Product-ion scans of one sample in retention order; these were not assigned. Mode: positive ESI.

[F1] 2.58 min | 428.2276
masses = [184.0769, 104.1070, 410.1898, 166.0723, 426.2305, 131.0017, 226.0123, 242.1621, 225.1070, 237.0076];
heights = [100, 48, 36, 32, 27, 26, 26, 26, 25, 25];

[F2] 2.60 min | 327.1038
masses = [175.0387, 147.0462, 285.2789, 309.0773, 176.0427, 303.2880, 165.0899, 217.0505, 251.1281, 275.1986];
heights = [100, 75, 70, 64, 56, 45, 40, 39, 31, 31];

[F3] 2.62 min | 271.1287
masses = [211.0740, 192.0888, 165.0703, 244.1154, 173.0256, 155.1078, 183.0038, 125.0921, 151.0702, 203.1074];
heights = [100, 62, 56, 56, 50, 48, 48, 46, 46, 46];

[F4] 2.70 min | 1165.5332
masses = [249.1124, 267.1225, 250.1155, 268.1251, 421.1866, 251.1271, 429.1732, 219.0979, 237.1104, 583.2325];
heights = [100, 73, 24, 11, 10, 7, 5, 4, 3, 3];

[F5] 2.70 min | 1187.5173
masses = [605.2195, 606.2217, 249.1113, 250.1145, 268.1265, 267.1238, 251.1189, 607.2289, 396.1208, 601.2712];
heights = [100, 34, 27, 12, 6, 6, 6, 5, 4, 4];

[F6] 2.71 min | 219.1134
masses = [189.0910, 201.0900, 190.0934, 128.0627, 174.0646, 131.0482, 129.0681, 115.0533, 141.0706, 145.0619];
heights = [100, 73, 48, 39, 37, 35, 32, 30, 27, 27];

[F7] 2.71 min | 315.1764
masses = [279.1370, 211.0763, 280.1441, 297.1474, 225.0920, 149.0611, 237.0916, 105.0325, 128.0614, 241.0891];
heights = [100, 59, 42, 32, 26, 21, 21, 21, 17, 16];

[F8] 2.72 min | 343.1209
masses = [181.0491, 163.0763, 182.0513, 199.0617, 105.0293, 167.0680, 324.1012, 97.0286, 155.0679, 145.0515];
heights = [100, 29, 20, 19, 16, 14, 13, 12, 12, 10];

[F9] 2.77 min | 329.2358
masses = [149.0595, 175.1188, 105.0352, 277.1191, 295.1530, 311.2094, 286.2803, 312.1916, 151.0457, 287.2852];
heights = [100, 88, 57, 56, 54, 50, 49, 49, 40, 40];

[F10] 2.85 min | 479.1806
masses = [181.0497, 140.0486, 325.0919, 153.0541, 199.0606, 280.1390, 476.1408, 343.1026, 110.0317, 137.0571];
heights = [100, 24, 19, 18, 18, 18, 18, 17, 17, 16];

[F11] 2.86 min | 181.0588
masses = [171.0651, 153.0544, 155.0709, 143.0709, 166.0775, 95.0122, 173.9814, 110.0338, 125.0579, 179.0708];
heights = [100, 73, 65, 51, 51, 49, 49, 47, 47, 47];

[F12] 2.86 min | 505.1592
masses = [209.1528, 246.1652, 191.1410, 210.1589, 249.1013, 99.0443, 183.0629, 265.1402, 277.1389, 281.1349];
heights = [100, 41, 35, 34, 25, 24, 23, 23, 22, 22];

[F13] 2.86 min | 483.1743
masses = [181.0490, 182.0536, 231.0649, 151.0388, 343.1032, 138.0668, 140.0453, 153.0521, 284.0928, 207.0640];
heights = [100, 18, 15, 14, 14, 13, 11, 11, 11, 10];

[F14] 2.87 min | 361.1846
masses = [163.0763, 181.0854, 189.0899, 167.0698, 151.0746, 106.0353, 317.1392, 343.1544, 151.0369, 207.1032];
heights = [100, 45, 32, 26, 20, 15, 15, 15, 14, 14];

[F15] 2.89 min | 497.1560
masses = [181.0505, 343.1028, 182.0524, 325.0927, 199.0588, 153.0536, 326.0948, 344.1060, 140.0464, 138.0321];
heights = [100, 26, 18, 16, 14, 10, 9, 7, 7, 6];

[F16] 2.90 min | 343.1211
masses = [181.0493, 325.0911, 105.0326, 163.0731, 140.0470, 182.0533, 267.1552, 309.1136, 199.0815, 141.0686];
heights = [100, 38, 25, 25, 12, 11, 10, 10, 8, 8];

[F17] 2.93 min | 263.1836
masses = [182.1064, 227.1637, 183.1041, 219.0874, 145.0169, 184.1056, 154.0764, 237.0997, 157.0537, 220.0883];
heights = [100, 11, 8, 8, 6, 6, 4, 4, 3, 3];

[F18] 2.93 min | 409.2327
masses = [247.0846, 265.0952, 219.0937, 113.0275, 248.0883, 167.0581, 149.0474, 111.0129, 175.0594, 185.1138];
heights = [100, 23, 18, 16, 14, 12, 10, 10, 9, 9];

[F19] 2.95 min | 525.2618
masses = [327.1584, 137.0597, 181.0502, 295.1304, 328.1631, 365.1380, 163.0746, 131.0499, 329.1621, 221.1165];
heights = [100, 79, 35, 24, 22, 19, 16, 14, 12, 11];

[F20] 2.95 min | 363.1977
masses = [137.0597, 163.0760, 295.1314, 133.0639, 327.1602, 138.0619, 151.0757, 203.1077, 282.0997, 189.0899];
heights = [100, 52, 24, 22, 20, 18, 15, 15, 14, 13];

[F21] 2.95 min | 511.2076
masses = [267.1577, 181.0496, 268.1580, 343.1001, 182.0574, 140.0464, 177.0572, 153.0549, 199.0595, 214.1743];
heights = [100, 56, 24, 20, 12, 11, 11, 9, 9, 7];

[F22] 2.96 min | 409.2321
masses = [247.0850, 248.0867, 265.0920, 131.0377, 363.2065, 191.0633, 221.0546, 113.0321, 185.1174, 227.1619];
heights = [100, 31, 29, 21, 19, 13, 12, 12, 11, 10];

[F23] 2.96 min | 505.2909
masses = [211.1689, 193.1588, 212.1722, 267.1562, 175.1484, 135.1172, 373.2233, 95.0840, 263.1187, 109.1017];
heights = [100, 49, 22, 20, 17, 15, 11, 10, 10, 9];

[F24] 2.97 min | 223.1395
masses = [163.1323, 214.1228, 107.0699, 221.1228, 145.0635, 215.1237, 151.0702, 189.0943, 214.0636, 123.0106];
heights = [100, 31, 30, 18, 11, 11, 11, 11, 10, 9];

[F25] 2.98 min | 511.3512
masses = [267.1563, 268.1589, 181.0489, 269.1600, 153.0549, 351.1395, 161.0607, 158.0922, 253.1401, 285.0988];
heights = [100, 28, 14, 4, 3, 3, 2, 2, 2, 2];

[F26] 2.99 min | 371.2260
masses = [191.1425, 133.1006, 209.1527, 137.0951, 107.0823, 192.1481, 149.1327, 134.1034, 210.1582, 117.0708];
heights = [100, 88, 87, 39, 16, 16, 16, 15, 12, 12];

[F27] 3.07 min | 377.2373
masses = [171.1014, 189.1122, 248.1389, 172.1041, 190.1152, 97.1017, 125.0972, 143.1085, 153.0890, 150.0654];
heights = [100, 73, 35, 13, 8, 7, 7, 4, 4, 3];

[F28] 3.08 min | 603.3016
masses = [415.1634, 245.0697, 227.0582, 416.1675, 263.0803, 209.0492, 246.0742, 228.0639, 417.1647, 210.0489];
heights = [100, 40, 34, 26, 24, 17, 7, 6, 6, 5];

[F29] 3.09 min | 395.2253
masses = [393.1883, 211.0972, 185.1147, 183.0690, 161.0678, 181.0469, 375.1914, 91.0582, 113.0552, 167.0673];
heights = [100, 43, 40, 37, 28, 27, 26, 25, 25, 25];

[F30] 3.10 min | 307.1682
masses = [155.1042, 194.0833, 215.0944, 305.1313, 149.0899, 253.1371, 110.9763, 116.0662, 235.0558, 115.9485];
heights = [100, 81, 60, 55, 52, 52, 50, 50, 50, 48];

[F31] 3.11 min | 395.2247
masses = [393.1851, 185.1137, 184.0190, 304.1591, 105.0711, 191.0073, 328.1017, 393.2318, 370.2055, 184.1431];
heights = [100, 33, 29, 27, 26, 26, 25, 25, 24, 23];

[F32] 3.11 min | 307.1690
masses = [305.1406, 181.0856, 105.0691, 143.0756, 226.8979, 271.1052, 163.1059, 223.0630, 285.1794, 289.1390];
heights = [100, 69, 59, 59, 59, 56, 54, 54, 51, 51];

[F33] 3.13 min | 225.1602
masses = [207.1371, 137.0956, 208.1430, 223.1296, 209.1541, 186.9595, 127.0717, 132.0025, 149.0632, 143.0851];
heights = [100, 21, 13, 12, 11, 11, 8, 8, 8, 8];

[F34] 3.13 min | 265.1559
masses = [229.1424, 249.1470, 209.1149, 263.1246, 154.8245, 155.1146, 207.0953, 210.1164, 132.0573, 129.0181];
heights = [100, 71, 70, 49, 35, 32, 32, 32, 31, 30];

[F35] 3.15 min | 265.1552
masses = [229.1416, 125.0608, 263.1234, 249.1443, 191.1027, 231.1339, 230.1477, 212.1362, 148.0816, 169.0515];
heights = [100, 74, 71, 61, 55, 55, 53, 48, 47, 47];

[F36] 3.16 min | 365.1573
masses = [363.1765, 343.1567, 330.0768, 153.0929, 181.0454, 213.0841, 224.1450, 293.1033, 188.1057, 215.9232];
heights = [100, 45, 44, 42, 42, 42, 42, 42, 40, 40];

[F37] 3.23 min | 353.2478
masses = [351.1771, 351.2144, 335.2215, 235.0712, 194.1028, 143.0899, 181.1259, 186.1179, 187.1119, 198.1847];
heights = [100, 88, 39, 30, 25, 24, 24, 24, 23, 23];

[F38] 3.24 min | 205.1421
masses = [178.1198, 181.9536, 143.9965, 177.0631, 165.1272, 203.1201, 149.0657, 187.0738, 123.0789, 148.0891];
heights = [100, 13, 12, 12, 12, 12, 11, 11, 10, 10];

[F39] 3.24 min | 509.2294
masses = [181.0496, 343.1008, 199.0590, 182.0523, 325.0925, 153.0551, 140.0456, 107.0490, 344.1049, 97.0252];
heights = [100, 22, 17, 12, 7, 7, 7, 6, 6, 4];

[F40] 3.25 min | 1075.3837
masses = [549.1577, 550.1622, 181.0484, 343.1046, 182.0543, 345.1015, 544.2039, 199.0589, 547.1662, 527.1877];
heights = [100, 42, 11, 11, 8, 8, 8, 7, 6, 6];

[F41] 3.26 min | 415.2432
masses = [233.0783, 234.0789, 205.1331, 167.0700, 235.0878, 157.1239, 147.0795, 181.0529, 382.0854, 127.0556];
heights = [100, 12, 5, 4, 4, 3, 3, 3, 3, 3];

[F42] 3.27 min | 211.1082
masses = [149.0595, 105.0336, 150.0627, 106.0353, 123.0421, 151.0639];
heights = [100, 37, 13, 4, 2, 2];

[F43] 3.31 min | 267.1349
masses = [265.1406, 245.0472, 245.0683, 249.1123, 249.1480, 117.0730, 177.0802, 221.0722, 206.1647, 250.1744];
heights = [100, 61, 42, 42, 38, 35, 27, 27, 26, 26];

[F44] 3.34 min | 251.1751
masses = [216.0606, 233.0848, 131.0335, 171.0982, 204.1399, 208.1189, 126.9982, 105.0711, 117.9955, 148.1144];
heights = [100, 96, 90, 83, 79, 79, 76, 72, 72, 72];

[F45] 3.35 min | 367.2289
masses = [309.1692, 365.1385, 251.1257, 365.1938, 351.1842, 305.1725, 310.1678, 105.0711, 183.0843, 265.1800];
heights = [100, 86, 85, 69, 22, 21, 20, 16, 15, 15];

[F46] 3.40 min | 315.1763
masses = [279.1372, 211.0746, 280.1402, 149.0602, 297.1466, 225.0903, 105.0323, 131.0490, 107.0489, 298.1524];
heights = [100, 37, 26, 17, 16, 13, 11, 9, 9, 7];

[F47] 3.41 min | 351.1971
masses = [293.1341, 307.1458, 349.1562, 349.1992, 209.0670, 235.0907, 325.1567, 236.0981, 232.0828, 311.1143];
heights = [100, 62, 53, 51, 45, 44, 38, 35, 34, 34];

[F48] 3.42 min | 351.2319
masses = [349.2000, 307.1422, 349.1678, 289.1367, 201.1120, 235.0915, 315.1782, 139.1108, 236.1028, 332.1104];
heights = [100, 81, 53, 48, 41, 40, 36, 32, 32, 32];

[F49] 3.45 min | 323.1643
masses = [307.1518, 285.2797, 303.0730, 305.1273, 229.0907, 262.1454, 285.0662, 160.9195, 307.1848, 139.0098];
heights = [100, 87, 77, 77, 70, 67, 67, 65, 65, 62];

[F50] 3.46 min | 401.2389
masses = [201.1125, 399.2030, 121.0667, 367.2070, 249.1080, 383.1490, 183.1019, 303.0852, 181.0473, 191.0347];
heights = [100, 13, 12, 12, 10, 10, 9, 9, 8, 8];

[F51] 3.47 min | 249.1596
masses = [171.0409, 133.0966, 204.0859, 220.0916, 184.0297, 211.0258, 227.0896, 229.0893, 232.9846, 233.1212];
heights = [100, 92, 92, 88, 84, 84, 84, 84, 84, 84];

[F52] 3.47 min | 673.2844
masses = [181.0496, 343.1013, 199.0587, 331.1531, 182.0524, 344.1000, 313.0932, 125.0586, 151.0370, 153.0555];
heights = [100, 32, 17, 11, 9, 9, 8, 6, 6, 6];

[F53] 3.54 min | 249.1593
masses = [191.1091, 196.0967, 167.0670, 197.1226, 119.0887, 163.0807, 113.9661, 125.0965, 127.0722, 211.1647];
heights = [100, 100, 96, 96, 92, 87, 83, 83, 83, 83];

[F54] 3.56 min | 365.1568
masses = [363.2122, 363.1795, 363.0834, 111.0791, 243.1070, 161.0660, 211.1156, 244.1031, 308.1566, 219.1138];
heights = [100, 98, 53, 49, 47, 45, 43, 43, 43, 41];

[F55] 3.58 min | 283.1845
masses = [107.0492, 189.1267, 108.0524, 133.0633, 147.0790, 281.1571, 187.1102, 123.1142, 190.1305, 223.0944];
heights = [100, 23, 13, 12, 11, 9, 6, 6, 5, 5];

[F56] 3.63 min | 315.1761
masses = [107.0487, 133.0643, 149.0603, 134.0650, 191.1073, 108.0536, 105.0696, 192.1117, 177.0896, 105.0337];
heights = [100, 72, 66, 23, 18, 13, 12, 12, 12, 11];

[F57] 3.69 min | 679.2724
masses = [365.1372, 345.0981, 366.1408, 352.2173, 367.2037, 336.9539, 447.4886, 480.8900, 337.1071, 676.7255];
heights = [100, 69, 69, 67, 67, 65, 62, 62, 58, 56];

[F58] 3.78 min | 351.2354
masses = [349.1999, 269.9477, 287.1672, 263.0799, 107.0861, 185.0832, 215.1762, 171.0645, 184.8804, 207.1106];
heights = [100, 19, 19, 19, 16, 16, 16, 15, 15, 15];

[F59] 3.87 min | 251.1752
masses = [105.0339, 233.1490, 249.1464, 123.1163, 195.1010, 155.1066, 189.1269, 123.0479];
heights = [100, 91, 78, 40, 40, 32, 32, 30];

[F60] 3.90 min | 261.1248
masses = [171.1008, 209.1600, 200.0981, 236.1026, 161.9831, 125.0943, 95.0490, 99.0423, 137.0943, 218.0877];
heights = [100, 70, 64, 61, 59, 57, 55, 52, 52, 52];

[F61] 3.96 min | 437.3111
masses = [435.2657, 227.1247, 265.0991, 419.2121, 165.0516, 417.2889, 136.1183, 254.1376, 314.1073, 419.3016];
heights = [100, 45, 39, 38, 34, 34, 31, 31, 31, 31];

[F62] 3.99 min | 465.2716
masses = [227.1245, 261.1089, 228.1286, 262.1149, 465.2732, 463.2370, 111.0769, 248.1327, 127.1126, 191.0679];
heights = [100, 60, 22, 20, 9, 8, 8, 8, 7, 7];

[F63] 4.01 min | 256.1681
masses = [163.0751, 105.0334, 164.0786, 239.1265, 165.0807, 197.0099, 123.0458, 163.1484, 181.0830, 229.0792];
heights = [100, 21, 13, 4, 2, 1, 1, 1, 1, 1];

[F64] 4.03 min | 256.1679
masses = [163.0755, 105.0338, 164.0788, 239.1265, 135.1181, 117.0901, 106.0364, 249.0980, 160.9876, 165.0793];
heights = [100, 22, 11, 3, 3, 3, 2, 2, 2, 2];

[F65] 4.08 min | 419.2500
masses = [401.2171, 227.1275, 245.1380, 213.1142, 383.2076, 402.2195, 231.1230, 261.1095, 214.1144, 384.2150];
heights = [100, 82, 48, 42, 26, 25, 18, 14, 11, 9];

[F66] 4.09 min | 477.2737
masses = [163.0751, 239.1287, 105.0339, 117.0913, 261.1102, 240.1264, 475.2646, 106.0347, 164.0765, 245.1349];
heights = [100, 74, 39, 33, 21, 20, 15, 14, 13, 11];

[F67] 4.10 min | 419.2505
masses = [401.2182, 227.1282, 245.1379, 387.2364, 213.1121, 261.1085, 402.2193, 383.2088, 231.1230, 217.1438];
heights = [100, 59, 47, 34, 29, 19, 17, 17, 16, 11];

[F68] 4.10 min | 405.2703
masses = [217.1441, 387.2389, 245.1392, 369.2234, 189.1119, 227.1292, 107.0840, 125.0955, 171.1018, 388.2446];
heights = [100, 87, 63, 30, 26, 26, 21, 21, 20, 17];

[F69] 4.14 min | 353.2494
masses = [351.2113, 335.2115, 337.1727, 286.1775, 329.3513, 165.0925, 173.1196, 184.0729, 199.1682, 236.1658];
heights = [100, 45, 42, 35, 34, 32, 31, 31, 31, 31];

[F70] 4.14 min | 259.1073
masses = [147.9463, 164.0789, 155.0522, 194.9678, 125.0964, 257.2372, 103.0734, 106.0373, 165.0771, 204.0007];
heights = [100, 93, 82, 79, 75, 75, 71, 68, 68, 68];

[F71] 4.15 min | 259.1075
masses = [217.0788, 164.0799, 97.0305, 181.1258, 174.9687, 241.1052, 117.0902, 178.1653, 208.1390, 139.0708];
heights = [100, 68, 60, 60, 58, 58, 55, 55, 55, 53];

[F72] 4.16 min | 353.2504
masses = [351.2170, 208.0501, 282.1390, 121.1018, 239.1642, 99.0483, 239.0628, 316.1826, 127.1484, 191.1447];
heights = [100, 51, 49, 47, 47, 45, 45, 45, 43, 43];

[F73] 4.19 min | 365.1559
masses = [195.1429, 288.8611, 193.0737, 299.1937, 150.0650, 327.2478, 322.2177, 137.0641, 139.1131, 145.0875];
heights = [100, 100, 96, 96, 92, 92, 88, 85, 81, 81];

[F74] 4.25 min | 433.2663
masses = [245.1380, 227.1268, 415.2319, 397.2223, 416.2365, 171.1014, 246.1414, 228.1237, 226.0869, 125.0949];
heights = [100, 54, 49, 29, 17, 16, 12, 10, 6, 6];

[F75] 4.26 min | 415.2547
masses = [227.1263, 125.0953, 261.1124, 189.1092, 228.1308, 397.2280, 319.1022, 322.0318, 168.0973, 183.1380];
heights = [100, 88, 61, 46, 40, 40, 37, 34, 33, 30];

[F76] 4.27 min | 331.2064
masses = [177.0886, 149.0593, 178.0917, 329.1338, 245.1384, 105.0352, 121.1019, 210.0192, 316.1758, 132.0643];
heights = [100, 44, 11, 8, 8, 7, 7, 7, 7, 6];

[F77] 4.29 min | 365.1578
masses = [363.2203, 314.1957, 106.0742, 133.1014, 363.1719, 271.1742, 294.2145, 346.1747, 174.1310, 279.1152];
heights = [100, 45, 43, 43, 43, 41, 41, 41, 39, 39];

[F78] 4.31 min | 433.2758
masses = [415.2325, 227.1281, 245.1385, 397.2227, 416.2363, 228.1335, 246.1403, 398.2260, 189.1124, 125.0955];
heights = [100, 89, 54, 33, 27, 16, 13, 10, 7, 6];

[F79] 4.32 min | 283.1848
masses = [107.0485, 189.1293, 133.0663, 265.1414, 219.1755, 155.1043, 147.0787, 190.1277, 244.0780, 130.0432];
heights = [100, 30, 7, 7, 6, 5, 5, 5, 5, 5];

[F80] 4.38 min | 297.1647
masses = [107.0485, 257.2460, 108.0528, 133.0649, 105.0712, 239.2355, 115.0788, 121.0996, 237.2465, 159.1088];
heights = [100, 22, 19, 13, 8, 7, 7, 7, 7, 7];

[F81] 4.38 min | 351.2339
masses = [349.1963, 119.0496, 349.1581, 199.1346, 95.0490, 195.0948, 293.1853, 137.0897, 155.0275, 189.1079];
heights = [100, 39, 34, 32, 31, 31, 31, 30, 30, 30];

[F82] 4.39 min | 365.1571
masses = [363.1758, 363.2114, 209.0177, 311.1265, 135.0835, 317.1592, 287.0594, 349.1939, 179.1193, 219.0959];
heights = [100, 54, 48, 48, 46, 46, 44, 44, 42, 42];

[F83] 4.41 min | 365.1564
masses = [321.1975, 234.0783, 261.1838, 363.2181, 152.0466, 347.9020, 276.1631, 121.0602, 212.1797, 219.1340];
heights = [100, 93, 89, 89, 86, 86, 82, 79, 79, 79];

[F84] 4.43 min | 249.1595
masses = [247.1314, 140.0502, 203.9525, 176.1198, 233.1212, 233.1589, 241.0959, 169.0809, 231.0284];
heights = [100, 41, 39, 34, 32, 32, 32, 28, 27];

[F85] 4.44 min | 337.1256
masses = [319.2231, 221.1134, 195.1067, 335.1860, 314.0510, 135.0488, 182.0742, 231.1281, 321.1750, 335.2180];
heights = [100, 88, 79, 79, 73, 70, 70, 70, 67, 61];

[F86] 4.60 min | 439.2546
masses = [227.1256, 436.2703, 408.8762, 191.1475, 113.0552, 279.1947, 289.1145, 133.1013, 152.1080, 185.0886];
heights = [100, 82, 74, 68, 65, 65, 65, 62, 62, 62];

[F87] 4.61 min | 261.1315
masses = [259.0921, 170.8123, 176.0671, 250.0938, 203.0959, 203.0336, 203.0619, 228.1155, 245.1788, 259.0420];
heights = [100, 86, 86, 79, 71, 68, 68, 68, 68, 68];

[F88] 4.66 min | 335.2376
masses = [333.2043, 149.0565, 333.3203, 150.0641, 311.1614, 232.1084, 235.1289, 257.0873, 277.0626, 278.1358];
heights = [100, 64, 43, 30, 28, 27, 27, 27, 27, 27];

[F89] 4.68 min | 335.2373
masses = [150.0613, 333.1725, 137.0572, 293.1866, 239.9645, 275.0050, 194.0890, 221.9658, 278.0599, 279.2281];
heights = [100, 79, 63, 48, 46, 46, 44, 44, 44, 44];

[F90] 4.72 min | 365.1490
masses = [363.2114, 169.0861, 229.0744, 261.0844, 277.0793, 121.1237, 155.1018, 321.1407, 362.2727, 135.0835];
heights = [100, 64, 64, 64, 64, 61, 61, 61, 61, 56];

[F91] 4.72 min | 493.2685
masses = [393.0842, 219.1783, 250.1127, 247.0970, 265.1089, 259.1476, 339.1946, 413.1486, 109.0661, 209.1169];
heights = [100, 96, 96, 92, 92, 88, 85, 85, 77, 77];

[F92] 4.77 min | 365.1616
masses = [363.2192, 130.0590, 313.8747, 192.1161, 205.0185, 227.1345, 243.1085, 296.1646, 333.1891, 119.0886];
heights = [100, 93, 89, 81, 81, 81, 81, 81, 81, 78];

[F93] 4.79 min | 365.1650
masses = [363.2145, 173.1588, 243.0973, 273.1812, 183.0977, 137.0943, 112.0343, 269.0597, 179.1112, 215.1395];
heights = [100, 50, 50, 48, 46, 44, 42, 42, 40, 40];

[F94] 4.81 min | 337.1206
masses = [335.2177, 291.1394, 322.1711, 123.1186, 135.1204, 239.1611, 107.0881, 131.9728, 295.2176, 148.9879];
heights = [100, 17, 16, 15, 15, 15, 14, 14, 14, 14];

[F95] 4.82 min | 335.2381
masses = [333.2001, 149.0590, 150.0649, 277.1817, 216.1044, 137.0966, 257.0363, 221.1193, 228.0763, 131.0858];
heights = [100, 92, 90, 69, 62, 59, 59, 56, 56, 54];

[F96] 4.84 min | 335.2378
masses = [333.2013, 100.9748, 134.1054, 127.1191, 139.0754, 168.1385, 280.1088, 320.2255, 226.0212, 233.0574];
heights = [100, 50, 48, 44, 43, 43, 41, 41, 39, 39];

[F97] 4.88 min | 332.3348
masses = [149.0592, 150.0629, 297.2045, 105.0357, 223.0911, 107.0860, 159.0786, 279.1912, 279.2358, 133.9628];
heights = [100, 18, 16, 15, 11, 11, 10, 10, 10, 9];

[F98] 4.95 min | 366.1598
masses = [364.2621, 148.0455, 276.1170, 303.1953, 364.1027, 143.0827, 168.1103, 279.9725, 285.2734, 139.1083];
heights = [100, 77, 77, 70, 70, 67, 67, 67, 67, 63];

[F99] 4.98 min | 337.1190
masses = [335.2251, 181.1551, 221.1872, 111.0830, 135.0764, 139.1105, 147.9849, 278.1424, 127.0765, 199.1428];
heights = [100, 75, 69, 62, 62, 62, 62, 62, 59, 59];

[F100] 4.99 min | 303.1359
masses = [143.0851, 141.0873, 283.1651, 265.0990, 196.0352, 208.1016, 225.1492, 198.1369, 255.1337, 261.0489];
heights = [100, 92, 92, 88, 84, 84, 84, 80, 80, 80];

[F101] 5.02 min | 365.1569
masses = [363.2117, 198.1175, 245.0730, 182.0475, 159.1214, 165.1257, 273.1190, 243.0962, 197.1169, 212.1683];
heights = [100, 91, 88, 76, 71, 68, 68, 65, 59, 59];

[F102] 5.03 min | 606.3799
masses = [401.2155, 571.3090, 383.2075, 227.1275, 213.1131, 397.2183, 553.2946, 415.2314, 572.3095, 402.2262];
heights = [100, 98, 69, 56, 44, 43, 41, 36, 30, 28];

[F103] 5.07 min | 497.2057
masses = [461.2784, 397.1581, 443.2800, 461.3211, 165.1257, 166.1005, 195.0973, 229.9056, 240.1831, 326.1588];
heights = [100, 69, 67, 67, 62, 62, 62, 59, 59, 59];

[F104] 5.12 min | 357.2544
masses = [163.0764, 196.0956, 355.2801, 105.0334, 128.0107, 337.9653, 125.0964, 183.1220, 284.1764, 133.1035];
heights = [100, 29, 23, 19, 16, 15, 14, 14, 14, 14];

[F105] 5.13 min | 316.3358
masses = [106.0865, 149.0602, 119.0864, 177.0897, 120.9662, 105.0365, 178.0909, 143.0708, 197.1113, 297.2948];
heights = [100, 89, 80, 48, 43, 39, 39, 37, 37, 36];

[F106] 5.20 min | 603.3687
masses = [415.2320, 227.1266, 397.2223, 585.3271, 567.3190, 416.2357, 125.0954, 568.3170, 398.2322, 586.3353];
heights = [100, 75, 69, 53, 38, 23, 16, 12, 11, 11];

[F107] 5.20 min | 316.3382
masses = [149.0582, 279.2291, 105.0318, 106.0858, 213.1336, 270.0782, 270.2547, 88.0779, 119.0170, 152.1153];
heights = [100, 42, 31, 31, 24, 24, 24, 22, 22, 22];

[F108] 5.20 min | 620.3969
masses = [415.2328, 585.3246, 227.1276, 397.2232, 125.0954, 567.3234, 416.2337, 568.3188, 603.3270, 398.2333];
heights = [100, 47, 47, 39, 20, 19, 19, 18, 10, 10];

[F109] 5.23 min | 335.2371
masses = [333.1995, 105.0385, 151.0407, 333.3248, 223.1015, 153.0903, 273.1483, 111.1166, 129.0655, 188.1575];
heights = [100, 96, 92, 92, 88, 80, 80, 76, 76, 76];

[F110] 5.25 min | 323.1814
masses = [321.1073, 321.2055, 176.0817, 259.1688, 133.0630, 285.2797, 177.0910, 105.0681, 274.1317, 247.1188];
heights = [100, 59, 55, 35, 33, 28, 26, 21, 21, 20];

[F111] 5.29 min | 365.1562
masses = [167.1014, 363.2172, 215.0829, 291.7607, 340.0631, 363.2650, 117.0924, 287.2346, 169.0655, 165.0185];
heights = [100, 100, 93, 93, 89, 89, 82, 78, 74, 70];

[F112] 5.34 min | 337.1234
masses = [335.2170, 301.1809, 108.0965, 244.1182, 159.9725, 202.9768, 249.1575, 259.8937, 184.1430, 107.9684];
heights = [100, 16, 14, 12, 12, 12, 12, 10, 10, 9];

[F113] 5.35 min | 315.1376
masses = [149.0590, 105.0322, 150.0611, 182.1680, 280.2219, 153.1247, 311.1824, 155.1095, 164.1536, 156.0614];
heights = [100, 24, 19, 15, 15, 14, 14, 13, 13, 13];

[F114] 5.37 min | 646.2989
masses = [337.1051, 149.0594, 315.1227, 105.0334, 332.1494, 150.0621, 316.1281, 317.1270, 331.1872];
heights = [100, 47, 17, 9, 6, 6, 3, 1, 1];

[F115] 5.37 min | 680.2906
masses = [365.1361, 337.1035, 338.1069, 439.3121, 481.3344, 149.0640, 237.1753, 499.2750, 584.9982, 129.0678];
heights = [100, 52, 14, 9, 8, 7, 7, 7, 7, 7];

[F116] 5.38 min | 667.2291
masses = [353.0787, 354.0805, 355.0757, 337.1069, 315.1617, 193.1289, 132.0893, 172.0904, 251.1702, 256.0905];
heights = [100, 20, 15, 6, 4, 4, 3, 3, 3, 3];

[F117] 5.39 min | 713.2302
masses = [399.0739, 417.0819, 400.0754, 105.0355, 149.0602, 178.9988, 285.0609, 160.9923, 418.0879, 649.3179];
heights = [100, 60, 44, 27, 25, 23, 16, 13, 13, 13];

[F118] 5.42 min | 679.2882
masses = [365.1377, 337.1035, 338.1097, 647.4048, 223.1373, 363.1968, 357.2574, 193.1594, 199.0253, 371.0784];
heights = [100, 58, 16, 14, 13, 11, 10, 10, 9, 9];

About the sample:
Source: Homo sapiens
Mass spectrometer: maXis
Preparation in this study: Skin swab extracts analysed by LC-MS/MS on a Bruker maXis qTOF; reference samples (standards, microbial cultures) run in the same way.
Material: skin swab
Dataset: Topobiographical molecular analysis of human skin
